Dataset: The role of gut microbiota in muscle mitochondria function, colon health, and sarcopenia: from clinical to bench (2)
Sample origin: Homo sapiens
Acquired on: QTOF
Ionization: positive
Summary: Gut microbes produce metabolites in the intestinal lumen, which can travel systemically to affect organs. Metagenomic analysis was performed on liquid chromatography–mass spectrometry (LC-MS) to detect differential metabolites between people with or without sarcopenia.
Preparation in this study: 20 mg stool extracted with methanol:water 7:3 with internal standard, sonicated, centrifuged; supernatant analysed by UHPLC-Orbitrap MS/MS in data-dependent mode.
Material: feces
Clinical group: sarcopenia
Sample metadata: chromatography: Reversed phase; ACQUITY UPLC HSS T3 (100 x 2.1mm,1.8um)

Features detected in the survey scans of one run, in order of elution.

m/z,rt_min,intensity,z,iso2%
241.0,5.44,3.1e2,-,-
443.3,5.45,8.8e2,-,-
342.2,5.45,5.6e2,-,-
255.2,5.45,4.4e2,-,-
416.4,5.46,8.0e2,-,-
239.2,5.46,4.8e2,-,-
353.2,5.46,3.0e2,-,-
428.3,5.46,2.1e2,-,-
265.2,5.47,7.2e2,-,-
325.2,5.47,3.9e2,-,-
323.2,5.47,8.4e2,-,-
237.1,5.47,5.7e2,-,-
263.2,5.47,2.9e2,-,-
159.0,5.48,6.8e2,-,-
347.2,5.48,5.2e2,-,-
318.2,5.48,3.5e2,-,-
334.3,5.49,5.8e2,-,-
180.1,5.52,8.1e2,-,-
329.2,5.52,5.8e2,-,-
794.5,5.52,1.2e3,1,-
480.3,5.54,8.5e2,-,-
433.3,5.58,4.4e2,-,-
81.0,5.58,3.2e2,-,-
259.9,5.59,3.0e2,-,-
349.2,5.60,4.4e2,-,-
241.1,5.60,4.3e2,-,-
414.3,5.60,3.0e2,-,-
444.3,5.61,6.2e2,-,-
211.1,5.61,4.0e2,-,-
722.3,5.62,7.7e2,-,-
337.2,5.62,3.7e2,-,-
529.9,5.62,3.6e2,-,-
251.2,5.62,3.4e2,-,-
309.2,5.63,4.4e2,-,-
295.2,5.63,3.3e2,-,-
448.3,5.63,2.9e2,-,-
139.0,5.63,2.8e2,-,-
130.0,5.64,1.1e3,-,-
111.0,5.64,8.1e2,-,-
439.4,5.64,5.3e2,-,-
213.1,5.64,3.4e2,-,-
160.0,5.64,2.7e2,-,-
223.2,5.64,2.5e2,-,-
93.1,5.65,5.6e2,-,-
83.0,5.65,3.8e2,-,-
207.2,5.65,2.7e2,-,-
253.1,5.65,2.6e2,-,-
251.1,5.66,3.0e2,-,-
427.3,5.67,1.1e3,-,-
225.2,5.67,2.9e2,-,-
309.2,5.67,4.9e2,-,-
81.1,5.67,4.4e2,-,-
265.2,5.69,8.8e2,-,-
295.2,5.69,6.0e2,-,-
341.2,5.69,2.6e2,-,-
397.2,5.70,5.1e2,-,-
95.1,5.70,3.5e2,-,-
307.2,5.71,6.2e2,-,-
159.0,5.71,5.9e2,-,-
223.2,5.71,3.3e2,-,-
207.1,5.72,3.7e2,-,-
251.2,5.72,3.5e2,-,-
158.0,5.73,2.4e2,-,-
220.1,5.74,6.1e2,-,-
130.1,5.74,3.0e2,-,-
418.2,5.74,2.8e2,-,-
204.1,5.75,1.3e3,-,-
205.1,5.75,6.4e2,-,-
267.2,5.75,6.0e2,-,-
360.2,5.75,5.4e2,-,-
315.1,5.75,4.2e2,-,-
113.1,5.75,2.5e2,-,-
309.2,5.76,6.1e2,-,-
279.2,5.76,5.3e2,-,-
239.2,5.76,4.9e2,-,-
335.2,5.76,1.1e3,-,-
249.1,5.76,6.2e2,-,-
420.2,5.76,5.3e2,-,-
351.2,5.76,4.5e2,-,-
251.2,5.76,4.5e2,-,-
237.1,5.76,4.0e2,-,-
100.0,5.76,3.8e2,-,-
302.2,5.76,2.9e2,-,-
95.1,5.78,4.2e2,-,-
293.2,5.78,2.5e2,-,-
227.2,5.79,7.9e2,-,-
345.2,5.80,4.5e2,-,-
81.0,5.80,4.2e2,-,-
426.3,5.81,5.0e2,-,-
263.2,5.81,3.9e2,-,-
383.2,5.81,3.4e2,-,-
265.2,5.81,9.3e2,-,-
319.2,5.81,3.9e2,-,-
187.1,5.81,3.2e2,-,-
307.2,5.82,6.0e2,-,-
647.3,5.82,4.3e2,-,-
209.2,5.83,8.1e2,-,-
225.2,5.83,3.2e2,-,-
643.3,5.83,2.6e2,-,-
382.2,5.84,1.3e3,-,-
